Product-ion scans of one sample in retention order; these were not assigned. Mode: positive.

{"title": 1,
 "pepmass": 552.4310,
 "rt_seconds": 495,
 "peakList": [[550.6285,100.0],[205.1407,30.8],[549.4489,23.1],[459.3593,21.6],[119.0584,17.9],[549.5214,17.5],[133.0768,16.5],[147.0934,15.5],[472.3647,15.0],[173.1115,14.2],[145.0771,13.7],[157.0790,13.4],[191.1268,13.2],[460.3665,12.7],[121.0740,12.2],[171.0959,12.1],[105.0407,11.7],[159.0941,11.2],[550.5134,10.7],[183.0964,10.4],[209.1160,10.3],[283.1935,10.1]]}

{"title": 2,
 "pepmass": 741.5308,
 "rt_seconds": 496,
 "peakList": [[741.5316,100.0],[655.4914,15.4],[739.5935,9.5],[656.4951,8.7],[400.2891,8.4],[738.5988,8.1],[739.5187,6.9],[738.5591,5.5],[365.3220,4.8],[739.3938,4.4],[569.4566,4.3],[525.4386,4.2],[157.0786,4.1],[738.4993,4.1],[364.3205,4.0],[383.1875,3.8],[310.3344,3.5],[456.2992,3.2],[133.0753,3.1],[135.0753,3.0]]}

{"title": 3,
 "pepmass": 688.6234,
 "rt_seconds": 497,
 "peakList": [[688.6279,100.0],[685.4353,39.6],[686.4387,30.1],[686.6136,26.2],[685.5518,19.7],[685.5904,15.7],[105.0411,13.3],[685.4955,9.5],[685.6703,7.9],[601.5145,6.4],[248.1116,4.5],[602.5165,4.1],[121.0759,3.9],[181.0651,3.8],[114.1012,3.7],[209.0608,3.7],[378.1623,3.6],[372.3251,3.5],[684.6740,3.3],[249.1356,3.1],[644.5747,3.0]]}

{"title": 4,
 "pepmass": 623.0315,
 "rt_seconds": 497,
 "peakList": [[623.0317,100.0],[540.0032,89.0],[558.0145,36.9],[477.9874,36.0],[299.1858,28.4],[393.9630,26.0],[620.5442,20.3],[455.9841,19.5],[475.9886,18.8],[413.9700,15.1],[590.4122,13.0],[351.9509,10.9],[331.9434,10.5],[415.9690,8.8],[541.0097,8.0],[105.0410,7.2],[290.9149,7.1],[289.9298,6.4],[125.9659,5.9],[457.9818,5.8],[620.6112,5.6],[371.2458,5.2]]}

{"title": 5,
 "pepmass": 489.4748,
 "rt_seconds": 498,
 "peakList": [[489.4756,100.0],[198.1175,12.0],[166.1246,11.7],[207.1682,9.7],[487.4941,9.0],[151.1005,8.4],[487.3585,6.3],[486.5011,3.6],[221.1850,3.4],[110.0559,3.3],[105.0413,3.0],[419.3906,2.8],[165.0303,2.4],[487.4086,2.2],[372.3220,1.9],[305.2013,1.9],[487.2890,1.8]]}

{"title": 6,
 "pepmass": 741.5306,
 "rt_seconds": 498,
 "peakList": [[741.5297,100.0],[655.4958,13.2],[739.5928,11.6],[738.5607,11.0],[738.6080,10.5],[657.4960,5.7],[739.3823,5.4],[738.4893,5.2],[739.4827,5.2],[414.3687,4.8],[656.4836,4.7],[137.0322,4.0],[117.0434,3.5],[142.0989,3.5],[134.0731,3.2],[107.0588,3.1],[738.4074,2.9],[105.0414,2.9],[122.0700,2.8],[291.1525,2.8],[469.2288,2.7]]}

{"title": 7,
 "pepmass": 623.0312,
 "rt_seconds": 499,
 "peakList": [[623.0319,100.0],[540.0038,84.2],[299.1847,38.5],[477.9847,34.8],[558.0154,32.6],[393.9613,24.5],[475.9877,18.9],[455.9850,16.3],[620.5455,15.2],[415.9696,8.9],[590.4127,8.1],[541.0129,7.9],[413.9686,7.7],[300.1884,7.1],[331.9466,6.9],[457.9803,6.1],[289.9310,5.9],[105.0421,5.8],[621.3957,5.7],[351.9514,5.3],[333.9429,5.2],[311.9371,5.1]]}

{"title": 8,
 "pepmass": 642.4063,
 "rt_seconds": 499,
 "peakList": [[604.4305,100.0],[640.4097,40.8],[606.4309,35.8],[605.4343,33.3],[642.4078,31.0],[283.2513,13.5],[607.4341,11.7],[640.5005,10.2],[640.5844,7.3],[639.5241,4.8],[568.4523,4.7],[311.2852,3.6],[255.2196,2.5],[380.2063,2.5],[382.1760,2.0],[105.0412,2.0],[608.4361,1.9],[639.3367,1.8],[158.0995,1.7],[181.0648,1.6],[113.0019,1.6],[639.3859,1.6]]}

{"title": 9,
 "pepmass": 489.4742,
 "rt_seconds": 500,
 "peakList": [[489.4752,100.0],[487.4999,16.5],[198.1183,12.2],[166.1265,9.6],[207.1694,8.5],[110.0558,7.4],[151.1017,6.1],[487.3496,5.4],[487.3230,4.7],[486.4050,4.1],[419.3917,3.2],[487.2835,3.0],[487.4147,2.6],[96.0369,2.2],[486.4889,2.2],[197.0615,2.1]]}

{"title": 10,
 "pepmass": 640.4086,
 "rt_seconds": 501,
 "peakList": [[604.4322,100.0],[640.4088,42.4],[606.4321,37.4],[605.4359,37.3],[607.4320,12.4],[283.2530,12.1],[637.5313,5.7],[638.5229,5.1],[568.4491,4.2],[255.2183,3.5],[284.2544,3.0],[311.2870,3.0],[638.4777,2.9],[562.4216,2.4],[569.4550,2.0],[95.0545,1.8],[637.4692,1.7],[637.3841,1.7],[602.4081,1.5],[608.4340,1.5],[158.0924,1.4],[105.0408,1.4]]}

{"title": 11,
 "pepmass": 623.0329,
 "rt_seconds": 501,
 "peakList": [[623.0316,100.0],[540.0031,80.7],[477.9869,31.1],[558.0165,31.0],[299.1849,23.8],[620.5377,15.0],[475.9905,13.9],[415.9663,12.8],[393.9651,12.0],[413.9703,12.0],[455.9803,11.7],[331.9409,9.0],[541.0030,8.3],[620.6065,7.9],[291.9231,5.5],[289.9310,5.1],[351.9515,5.0],[590.4149,4.9],[239.0741,4.7],[125.9666,4.6],[457.9802,4.3],[559.0157,4.1]]}

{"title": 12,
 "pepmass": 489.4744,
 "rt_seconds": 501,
 "peakList": [[489.4747,100.0],[198.1190,13.9],[487.4953,12.5],[207.1694,11.2],[166.1249,8.7],[151.1009,7.5],[110.0570,6.9],[487.3625,6.0],[221.1852,3.4],[486.4973,3.4],[199.1216,3.2],[165.1162,2.4],[487.4098,2.3],[179.1341,2.3],[419.3976,2.1],[208.1722,1.9]]}

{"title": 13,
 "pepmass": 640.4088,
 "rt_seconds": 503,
 "peakList": [[604.4317,100.0],[605.4313,44.1],[640.4089,43.7],[606.4297,41.8],[283.2514,13.5],[607.4315,8.3],[638.5338,6.5],[637.5377,6.1],[311.2828,5.2],[105.0414,4.0],[568.4562,3.9],[284.2542,3.0],[562.4213,2.3],[165.1052,2.2],[312.2862,2.1],[608.4373,2.0],[637.4681,1.9],[570.4596,1.8],[563.4149,1.5],[569.4545,1.5],[113.0042,1.4],[255.2194,1.3]]}

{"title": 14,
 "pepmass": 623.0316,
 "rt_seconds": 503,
 "peakList": [[540.0053,100.0],[623.0322,93.3],[477.9856,33.3],[558.0178,23.4],[620.5397,21.2],[475.9928,18.5],[455.9804,17.5],[415.9660,14.7],[393.9612,14.5],[541.0065,11.6],[413.9719,9.9],[331.9441,8.4],[621.5033,7.4],[351.9541,6.0],[291.9300,5.8],[457.9825,5.7],[620.3829,5.6],[619.5198,5.2],[125.9669,5.0],[299.1854,4.9],[289.9333,4.6],[269.9212,4.3]]}

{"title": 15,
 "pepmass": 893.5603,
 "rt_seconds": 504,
 "peakList": [[539.2396,100.0],[540.2436,37.7],[893.5596,23.9],[615.2581,18.2],[616.2601,8.6],[541.2466,7.4],[614.2526,2.9],[583.2319,2.8],[617.2659,2.0],[542.2428,1.4],[538.2297,1.4],[570.2652,1.3],[611.2814,1.2],[555.2313,1.1],[610.2692,1.1],[584.2343,1.0]]}

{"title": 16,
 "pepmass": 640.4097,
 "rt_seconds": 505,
 "peakList": [[604.4321,100.0],[640.4094,41.3],[605.4366,40.7],[606.4324,35.9],[283.2519,11.8],[607.4330,9.0],[638.5242,7.7],[637.5588,4.2],[311.2834,3.8],[568.4520,3.6],[105.0414,2.5],[637.4729,2.4],[158.0944,2.1],[255.2201,2.1],[284.2569,1.8],[272.1750,1.5],[121.0759,1.3],[121.0382,1.2],[562.4177,1.2],[604.5074,1.1],[380.1768,1.1],[408.2138,1.0]]}

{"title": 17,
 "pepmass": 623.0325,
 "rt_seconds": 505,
 "peakList": [[623.0318,100.0],[540.0054,73.0],[558.0137,32.7],[477.9844,30.8],[475.9921,24.0],[620.5364,19.2],[455.9875,17.5],[393.9639,15.2],[415.9662,11.8],[413.9713,11.8],[541.0054,11.0],[351.9533,8.8],[457.9810,7.5],[331.9453,7.5],[105.0395,7.0],[289.9323,6.8],[125.9655,5.6],[269.9279,5.4],[621.4886,5.4],[373.9561,5.0],[290.9144,4.8],[620.3964,4.7]]}

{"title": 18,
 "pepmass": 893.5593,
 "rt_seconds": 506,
 "peakList": [[539.2404,100.0],[540.2432,38.7],[893.5623,22.0],[615.2583,19.2],[541.2455,7.3],[616.2615,6.9],[614.2526,2.8],[538.2348,2.6],[583.2327,2.6],[617.2602,1.5],[570.2610,1.5],[542.2468,1.4],[889.5798,1.2],[571.2685,1.1],[539.1686,1.1]]}

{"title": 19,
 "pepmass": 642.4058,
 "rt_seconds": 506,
 "peakList": [[604.4318,100.0],[640.4092,46.2],[606.4299,37.3],[605.4348,34.0],[642.4065,24.7],[607.4327,14.4],[640.5047,9.8],[283.2528,9.8],[255.2194,4.9],[562.4175,4.0],[639.5328,4.0],[608.4334,3.3],[568.4489,3.1],[640.6312,2.8],[311.2895,2.2],[284.2544,2.0],[386.2762,1.6],[312.2878,1.5],[338.1641,1.4],[158.0966,1.3],[380.2116,1.3],[256.2255,1.2]]}

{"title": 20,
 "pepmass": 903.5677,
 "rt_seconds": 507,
 "peakList": [[903.5676,100.0],[520.2430,46.4],[606.2829,43.5],[661.3036,32.0],[607.2875,25.0],[575.2664,21.0],[662.3087,16.0],[886.5655,14.4],[492.2513,14.2],[887.5700,13.8],[521.2498,13.7],[519.2391,13.6],[627.2875,13.4],[576.2659,12.2],[885.5621,12.2],[515.2455,10.3],[595.2581,9.7],[649.3019,9.1],[548.2826,8.9],[593.2793,8.0],[635.2827,7.9],[460.2239,7.2]]}

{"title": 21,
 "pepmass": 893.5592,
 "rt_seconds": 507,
 "peakList": [[539.2407,100.0],[540.2429,34.9],[615.2576,20.2],[893.5600,20.1],[616.2604,7.4],[541.2467,6.2],[614.2507,2.4],[583.2284,2.4],[584.2316,1.2],[542.2409,1.1],[617.2624,1.1],[570.2583,1.0]]}

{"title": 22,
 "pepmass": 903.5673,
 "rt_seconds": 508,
 "peakList": [[903.5667,100.0],[606.2843,61.8],[520.2431,60.1],[575.2642,32.3],[661.3055,30.2],[886.5641,22.9],[519.2355,19.9],[607.2870,17.8],[662.3034,16.8],[595.2590,16.6],[548.2748,15.9],[521.2455,13.3],[576.2657,13.0],[593.2734,11.7],[627.2389,11.7],[460.2266,11.6],[635.2866,10.9],[492.2440,10.4],[887.5594,10.4],[591.2629,9.8],[885.5236,9.4],[649.3058,9.3]]}

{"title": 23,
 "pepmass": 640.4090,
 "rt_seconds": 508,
 "peakList": [[604.4299,100.0],[640.4066,34.2],[605.4349,33.9],[606.4303,32.0],[607.4312,9.9],[283.2506,9.8],[637.5258,6.4],[638.5303,5.5],[311.2845,4.9],[568.4560,4.1],[255.2152,3.1],[284.2525,2.3],[637.3500,2.0],[608.4350,1.8],[569.4597,1.7],[105.0413,1.7],[638.6530,1.5],[312.2851,1.4],[209.1126,1.1],[95.0544,1.1],[219.1189,1.0]]}

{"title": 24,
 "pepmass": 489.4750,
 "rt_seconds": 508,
 "peakList": [[489.4756,100.0],[166.1251,16.4],[198.1185,14.4],[487.4958,11.4],[207.1692,7.4],[151.1004,7.0],[487.3622,6.9],[419.3964,6.3],[486.4882,5.2],[221.1820,4.1],[486.4037,3.6],[199.1209,3.6],[487.3156,3.5],[110.0551,3.3],[167.1299,2.2],[165.1148,2.1],[123.0181,2.1],[142.0534,2.1],[181.0616,1.8],[401.3758,1.8],[137.0795,1.8]]}

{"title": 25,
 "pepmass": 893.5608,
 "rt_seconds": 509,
 "peakList": [[539.2402,100.0],[540.2435,35.0],[893.5586,25.0],[615.2583,18.6],[616.2625,8.5],[541.2448,6.0],[614.2490,3.2],[583.2300,2.9],[538.2364,2.0],[617.2625,1.7],[542.2460,1.3]]}

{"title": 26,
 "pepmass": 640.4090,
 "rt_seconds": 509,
 "peakList": [[604.4306,100.0],[606.4299,43.1],[640.4092,40.8],[605.4349,40.0],[607.4311,11.6],[638.5354,7.4],[283.2511,7.3],[637.5626,6.8],[311.2832,4.2],[562.4161,3.4],[568.4548,3.2],[255.2181,3.0],[284.2528,2.6],[105.0415,2.4],[569.4689,2.0],[380.1737,1.9],[608.4233,1.8],[121.0759,1.7],[637.4525,1.6],[356.2820,1.5],[380.2090,1.4],[638.6673,1.4]]}

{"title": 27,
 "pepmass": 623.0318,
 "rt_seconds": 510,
 "peakList": [[623.0338,100.0],[540.0035,99.2],[477.9846,43.8],[558.0154,35.8],[620.5420,28.4],[475.9879,27.3],[393.9627,23.2],[455.9841,21.9],[415.9648,14.5],[331.9465,14.5],[541.0089,11.8],[620.3908,10.3],[287.9388,10.1],[351.9567,9.7],[329.9466,8.3],[290.9119,7.5],[621.4003,7.0],[457.9831,6.5],[413.9709,6.2],[352.9538,5.9],[289.9333,5.8],[373.9550,5.2]]}

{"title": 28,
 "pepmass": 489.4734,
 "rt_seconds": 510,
 "peakList": [[489.4757,100.0],[166.1262,11.5],[207.1685,9.8],[487.4991,9.0],[198.1193,7.2],[221.1874,6.4],[151.1007,6.1],[486.4987,5.0],[110.0544,4.7],[487.4043,4.2],[487.3209,4.1],[401.3889,2.0],[419.3895,1.7]]}

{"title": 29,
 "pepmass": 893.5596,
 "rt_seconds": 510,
 "peakList": [[539.2396,100.0],[540.2432,37.2],[893.5578,25.6],[615.2572,19.2],[616.2614,7.5],[541.2462,7.4],[583.2308,3.6],[614.2499,2.8],[538.2313,1.8],[617.2649,1.4],[542.2310,1.1],[584.2285,1.0]]}

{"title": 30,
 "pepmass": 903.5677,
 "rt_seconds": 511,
 "peakList": [[903.5687,100.0],[606.2816,56.2],[520.2446,45.6],[661.3010,37.0],[627.2397,31.0],[575.2639,29.9],[886.5607,18.9],[662.2994,18.6],[607.2839,16.1],[519.2382,15.8],[567.2169,13.7],[492.2467,13.1],[591.2626,12.6],[521.2502,12.6],[628.2316,11.9],[887.5585,11.7],[576.2709,10.8],[595.2638,10.5],[460.2206,10.3],[885.5424,10.3],[515.2407,8.6],[649.3115,8.2]]}

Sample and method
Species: Moorena bouillonii
Instrument: impact HD
Study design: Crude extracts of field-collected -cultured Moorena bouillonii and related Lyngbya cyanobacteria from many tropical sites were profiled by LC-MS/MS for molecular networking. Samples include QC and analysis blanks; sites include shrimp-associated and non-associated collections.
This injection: material: cyanobacterial biomass; extract: dichloromethane-methanol (2:1); latitude and longitude as deposited: 13.60 N, 144.84 E; setting: Guam; shrimp association: shrimp
Project: Moorena bouillonii extracts
